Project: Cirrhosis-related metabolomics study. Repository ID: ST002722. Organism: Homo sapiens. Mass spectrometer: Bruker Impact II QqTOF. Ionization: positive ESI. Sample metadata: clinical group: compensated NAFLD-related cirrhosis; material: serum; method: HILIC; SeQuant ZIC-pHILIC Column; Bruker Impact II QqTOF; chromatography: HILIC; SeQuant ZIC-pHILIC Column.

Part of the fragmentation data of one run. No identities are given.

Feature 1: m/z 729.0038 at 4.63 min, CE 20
ABUNDANT, 20-100%: 89.060, 103.076, 115.112, 133.085, 147.100, 177.110, 184.071, 191.126, 205.144

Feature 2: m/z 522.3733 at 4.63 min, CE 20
ABUNDANT, 20-100%: 104.107, 184.072
LESS ABUNDANT, 5-20%: 520.340
LOW ABUNDANCE, 0-5%: 185.076

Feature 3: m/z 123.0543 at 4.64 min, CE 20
ABUNDANT, 20-100%: 80.050, 123.054

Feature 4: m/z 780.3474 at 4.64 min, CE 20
ABUNDANT, 20-100%: 73.028, 87.081, 89.060, 103.076, 117.090, 133.085, 147.100, 177.111, 184.072, 191.126, 496.336
LESS ABUNDANT, 5-20%: 101.096, 115.111

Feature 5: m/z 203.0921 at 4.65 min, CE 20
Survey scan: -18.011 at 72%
ABUNDANT, 20-100%: 125.096

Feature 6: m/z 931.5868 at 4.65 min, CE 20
ABUNDANT, 20-100%: 496.341, 497.344
LESS ABUNDANT, 5-20%: 522.356, 524.373
LOW ABUNDANCE, 0-5%: 498.348, 525.374

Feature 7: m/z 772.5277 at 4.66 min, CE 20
ABUNDANT, 20-100%: 89.060, 103.076, 133.085, 147.101, 161.118, 191.127
LESS ABUNDANT, 5-20%: 87.080

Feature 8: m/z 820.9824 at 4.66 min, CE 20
ABUNDANT, 20-100%: 89.060, 103.076, 115.113, 133.085, 147.102, 191.128
LESS ABUNDANT, 5-20%: 101.096

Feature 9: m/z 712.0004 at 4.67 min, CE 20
ABUNDANT, 20-100%: 87.044, 89.060, 103.076, 133.086, 145.121, 147.101, 177.111, 191.126

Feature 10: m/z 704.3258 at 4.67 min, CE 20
ABUNDANT, 20-100%: 89.060, 103.076, 133.085, 147.101, 184.072, 518.325
LESS ABUNDANT, 5-20%: 87.045, 177.111, 191.128, 519.326, 701.564

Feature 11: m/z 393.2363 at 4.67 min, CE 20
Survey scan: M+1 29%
ABUNDANT, 20-100%: 155.009

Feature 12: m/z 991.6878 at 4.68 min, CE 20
ABUNDANT, 20-100%: 991.674
LESS ABUNDANT, 5-20%: 496.340
LOW ABUNDANCE, 0-5%: 104.107, 184.073, 497.343, 498.346, 599.440, 600.443, 989.657

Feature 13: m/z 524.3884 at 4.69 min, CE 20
ABUNDANT, 20-100%: 104.107, 184.072, 522.357
LESS ABUNDANT, 5-20%: 185.076
LOW ABUNDANCE, 0-5%: 105.111, 506.361

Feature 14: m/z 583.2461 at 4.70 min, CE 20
ABUNDANT, 20-100%: 155.009, 184.073, 297.122, 341.306, 524.372, 566.429, 581.242

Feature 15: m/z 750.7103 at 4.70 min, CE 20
ABUNDANT, 20-100%: 87.080, 89.060, 103.076, 133.085, 147.101, 177.112, 191.127
LESS ABUNDANT, 5-20%: 101.060, 159.137

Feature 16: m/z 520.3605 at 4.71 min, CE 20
ABUNDANT, 20-100%: 104.108, 184.072
LOW ABUNDANCE, 0-5%: 86.097, 185.076, 504.346

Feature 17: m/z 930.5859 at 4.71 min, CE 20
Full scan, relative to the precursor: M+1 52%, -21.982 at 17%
ABUNDANT, 20-100%: 496.341, 497.344
LESS ABUNDANT, 5-20%: 522.357, 524.372
LOW ABUNDANCE, 0-5%: 498.346, 520.343

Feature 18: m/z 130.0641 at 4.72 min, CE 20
ABUNDANT, 20-100%: 86.097, 130.065

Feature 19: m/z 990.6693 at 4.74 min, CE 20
ABUNDANT, 20-100%: 496.340, 497.344, 990.663
LESS ABUNDANT, 5-20%: 104.108, 184.072, 599.444, 600.443
LOW ABUNDANCE, 0-5%: 478.324

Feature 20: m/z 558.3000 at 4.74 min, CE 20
ABUNDANT, 20-100%: 347.223
LESS ABUNDANT, 5-20%: 184.071, 348.228

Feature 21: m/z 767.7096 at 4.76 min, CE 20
ABUNDANT, 20-100%: 73.029, 89.060, 103.076, 117.091, 133.086, 147.101, 191.128, 583.257
LESS ABUNDANT, 5-20%: 73.065, 87.081, 101.061

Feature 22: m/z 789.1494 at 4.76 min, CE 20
ABUNDANT, 20-100%: 89.060, 101.060, 103.076, 133.086, 147.101, 177.111, 786.603
LESS ABUNDANT, 5-20%: 191.126, 787.603

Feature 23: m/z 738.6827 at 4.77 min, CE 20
ABUNDANT, 20-100%: 87.081, 89.060, 103.076, 133.086, 147.101, 177.111, 191.126
LESS ABUNDANT, 5-20%: 496.339

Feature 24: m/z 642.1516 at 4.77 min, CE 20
ABUNDANT, 20-100%: 642.155
LESS ABUNDANT, 5-20%: 89.060, 133.085

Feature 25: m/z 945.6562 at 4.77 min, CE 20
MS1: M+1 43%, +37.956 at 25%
ABUNDANT, 20-100%: 496.341, 497.343
LOW ABUNDANCE, 0-5%: 498.349, 510.359

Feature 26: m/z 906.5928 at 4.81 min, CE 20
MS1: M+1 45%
ABUNDANT, 20-100%: 496.340, 497.344
LOW ABUNDANCE, 0-5%: 498.345

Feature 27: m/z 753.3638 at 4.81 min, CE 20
ABUNDANT, 20-100%: 87.045, 87.080, 89.060, 103.076, 129.091, 133.086, 147.101, 177.111, 191.126
LESS ABUNDANT, 5-20%: 101.098

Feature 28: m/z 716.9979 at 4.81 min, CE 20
ABUNDANT, 20-100%: 89.060, 103.076, 133.086, 147.101, 177.111, 191.126
LESS ABUNDANT, 5-20%: 73.028, 85.065, 87.081, 101.060, 101.096

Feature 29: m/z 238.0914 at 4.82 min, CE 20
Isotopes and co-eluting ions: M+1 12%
ABUNDANT, 20-100%: 89.060, 103.040, 120.080, 134.096, 238.089

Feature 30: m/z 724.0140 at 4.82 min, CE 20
ABUNDANT, 20-100%: 89.060, 103.076, 133.086, 147.102, 177.112, 191.127
LESS ABUNDANT, 5-20%: 87.044, 87.081, 129.090, 159.137, 205.142

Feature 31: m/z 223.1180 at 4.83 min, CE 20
ABUNDANT, 20-100%: 103.040

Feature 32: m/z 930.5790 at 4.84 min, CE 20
ABUNDANT, 20-100%: 496.342, 497.344
LESS ABUNDANT, 5-20%: 522.358, 524.374
LOW ABUNDANCE, 0-5%: 498.346

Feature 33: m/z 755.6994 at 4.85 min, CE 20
ABUNDANT, 20-100%: 87.080, 89.060, 103.075, 115.111, 133.085, 147.100, 177.112, 184.072, 191.128, 205.142
LESS ABUNDANT, 5-20%: 101.061

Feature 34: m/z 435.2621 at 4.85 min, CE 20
ABUNDANT, 20-100%: 155.009, 207.090, 235.097, 337.276, 339.288

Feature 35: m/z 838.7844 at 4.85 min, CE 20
ABUNDANT, 20-100%: 87.082, 89.060, 101.060, 103.075, 117.090, 133.085, 147.102

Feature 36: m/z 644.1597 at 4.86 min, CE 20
ABUNDANT, 20-100%: 642.154, 644.160
LESS ABUNDANT, 5-20%: 89.060, 103.076

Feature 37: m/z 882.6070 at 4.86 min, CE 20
ABUNDANT, 20-100%: 89.060, 147.100, 496.339

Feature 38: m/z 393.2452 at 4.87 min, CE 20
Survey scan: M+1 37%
ABUNDANT, 20-100%: 155.009

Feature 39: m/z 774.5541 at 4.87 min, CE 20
ABUNDANT, 20-100%: 87.080, 89.060, 103.076, 133.085, 147.101, 177.110, 191.127
LESS ABUNDANT, 5-20%: 87.046, 101.060, 205.143

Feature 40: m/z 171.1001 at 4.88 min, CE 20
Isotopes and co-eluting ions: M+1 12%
ABUNDANT, 20-100%: 97.102

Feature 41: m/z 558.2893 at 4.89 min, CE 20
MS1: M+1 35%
ABUNDANT, 20-100%: 347.222, 348.224
LESS ABUNDANT, 5-20%: 165.090, 184.072, 329.212, 558.293
LOW ABUNDANCE, 0-5%: 311.202, 330.217, 349.228

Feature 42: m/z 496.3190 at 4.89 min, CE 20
ABUNDANT, 20-100%: 104.107, 184.072
LOW ABUNDANCE, 0-5%: 185.076, 478.331

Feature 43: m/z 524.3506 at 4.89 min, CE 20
ABUNDANT, 20-100%: 104.107, 184.072, 522.356
LESS ABUNDANT, 5-20%: 185.075
LOW ABUNDANCE, 0-5%: 86.097, 105.111, 506.362

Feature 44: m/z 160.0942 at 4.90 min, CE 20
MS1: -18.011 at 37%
ABUNDANT, 20-100%: 100.076

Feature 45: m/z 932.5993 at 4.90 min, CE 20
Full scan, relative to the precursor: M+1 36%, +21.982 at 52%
ABUNDANT, 20-100%: 496.340, 497.343
LESS ABUNDANT, 5-20%: 522.356, 524.370
LOW ABUNDANCE, 0-5%: 498.347, 520.344, 525.374

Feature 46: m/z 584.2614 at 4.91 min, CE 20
ABUNDANT, 20-100%: 297.124, 524.374, 582.247, 584.260
LESS ABUNDANT, 5-20%: 104.108, 155.009, 184.073, 341.306, 566.328, 568.339, 581.244

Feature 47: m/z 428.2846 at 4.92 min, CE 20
ABUNDANT, 20-100%: 155.009, 313.274, 314.276, 393.241
LESS ABUNDANT, 5-20%: 83.086, 95.087, 98.985, 173.022, 239.236, 311.259, 394.244

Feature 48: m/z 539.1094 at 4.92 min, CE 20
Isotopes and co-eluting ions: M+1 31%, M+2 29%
ABUNDANT, 20-100%: 104.107, 539.113
LESS ABUNDANT, 5-20%: 184.072

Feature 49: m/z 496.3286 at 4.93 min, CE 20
ABUNDANT, 20-100%: 104.107, 184.072
LOW ABUNDANCE, 0-5%: 185.076, 478.330

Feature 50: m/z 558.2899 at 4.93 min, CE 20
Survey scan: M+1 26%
ABUNDANT, 20-100%: 347.222, 348.225
LESS ABUNDANT, 5-20%: 165.090, 329.211, 558.290
LOW ABUNDANCE, 0-5%: 184.071, 311.199, 330.214, 349.230

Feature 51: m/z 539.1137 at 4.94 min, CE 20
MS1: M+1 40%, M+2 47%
ABUNDANT, 20-100%: 539.112
LESS ABUNDANT, 5-20%: 104.108, 184.073

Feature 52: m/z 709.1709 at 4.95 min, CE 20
ABUNDANT, 20-100%: 89.060, 103.076, 133.086, 147.101, 177.111, 191.127, 518.324
LESS ABUNDANT, 5-20%: 87.045, 101.060, 159.138, 496.274

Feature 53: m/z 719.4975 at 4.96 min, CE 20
ABUNDANT, 20-100%: 89.060, 103.076, 133.085, 147.101, 177.112, 191.127
LESS ABUNDANT, 5-20%: 87.046, 115.112, 220.146, 235.155

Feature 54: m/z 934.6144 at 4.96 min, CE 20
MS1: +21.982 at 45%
ABUNDANT, 20-100%: 496.340, 497.345, 524.372
LESS ABUNDANT, 5-20%: 498.345, 522.355, 525.376
LOW ABUNDANCE, 0-5%: 89.060, 133.084, 523.358

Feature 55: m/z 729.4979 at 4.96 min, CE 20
ABUNDANT, 20-100%: 89.060, 103.076, 133.086, 147.102, 177.110, 191.127
LESS ABUNDANT, 5-20%: 101.060, 235.156

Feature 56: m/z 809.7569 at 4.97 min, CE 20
ABUNDANT, 20-100%: 85.065, 87.080, 89.061, 103.076, 115.112, 131.106, 133.086, 145.120, 147.101, 159.137, 177.111, 184.073, 191.126, 496.339, 497.347

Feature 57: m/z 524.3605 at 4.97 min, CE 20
ABUNDANT, 20-100%: 104.107, 184.072, 522.357
LESS ABUNDANT, 5-20%: 185.076
LOW ABUNDANCE, 0-5%: 105.111, 506.361

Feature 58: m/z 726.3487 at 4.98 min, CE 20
ABUNDANT, 20-100%: 87.044, 89.060, 103.076, 133.085, 147.101, 191.127
LESS ABUNDANT, 5-20%: 73.029, 87.081, 101.061, 101.097, 177.110, 235.153

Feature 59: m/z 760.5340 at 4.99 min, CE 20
ABUNDANT, 20-100%: 87.081, 89.061, 103.075, 133.085, 147.101, 177.113, 184.073, 758.570
LESS ABUNDANT, 5-20%: 73.028, 87.044, 101.060, 101.096, 117.091, 161.117, 191.127, 205.142

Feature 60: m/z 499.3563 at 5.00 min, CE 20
ABUNDANT, 20-100%: 104.108, 184.072, 496.341, 497.344
LESS ABUNDANT, 5-20%: 86.097, 105.111, 185.076, 479.333
LOW ABUNDANCE, 0-5%: 186.077, 499.349

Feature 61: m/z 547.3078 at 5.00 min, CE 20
ABUNDANT, 20-100%: 104.107, 184.072, 414.299, 544.338, 545.345
LESS ABUNDANT, 5-20%: 415.302, 432.313

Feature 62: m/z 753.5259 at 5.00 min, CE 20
ABUNDANT, 20-100%: 89.060, 103.076, 133.086, 147.101, 177.110, 191.126
LESS ABUNDANT, 5-20%: 85.065, 115.113, 117.089, 129.091, 145.122, 161.116

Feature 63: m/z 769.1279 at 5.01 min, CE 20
ABUNDANT, 20-100%: 89.060, 103.076, 133.086, 147.101, 177.110, 583.260
LESS ABUNDANT, 5-20%: 87.045, 101.060, 115.112, 191.126
